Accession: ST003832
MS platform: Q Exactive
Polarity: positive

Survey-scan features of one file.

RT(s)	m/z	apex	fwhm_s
662	545.960	4.7e4	34
662	569.963	4.4e4	12
663	525.030	2.7e5	16
663	261.071	2.6e5	10
663	706.510	2.6e5	28
663	383.115	2.4e5	15
663	823.594	1.9e5	22
663	547.000	1.9e5	16
663	380.111	1.4e5	15
663	527.023	1.0e5	18
663	591.004	9.0e4	15
663	586.975	5.1e4	10
663	150.027	4.7e4	55
665	830.507	3.8e5	39
665	705.938	3.3e5	25
665	342.102	3.3e5	13
665	273.037	2.2e5	16
665	601.952	1.8e5	16
665	767.851	1.1e5	25
665	200.055	9.5e4	19
665	753.970	8.9e4	21
665	988.713	6.3e4	15
665	907.460	5.4e4	13
665	213.094	5.2e4	42
666	348.070	3.7e5	24
666	618.447	2.4e5	27
666	830.257	1.7e5	21
666	619.946	1.6e5	24
666	190.035	1.6e5	25
666	705.794	1.6e5	27
666	560.924	1.5e5	19
666	463.112	1.5e5	15
666	137.059	1.4e5	28
666	266.087	1.3e5	46
666	175.071	1.1e5	9
666	629.942	9.8e4	24
666	708.222	9.1e4	18
666	826.921	8.9e4	12
666	182.045	7.7e4	12
666	163.071	7.5e4	27
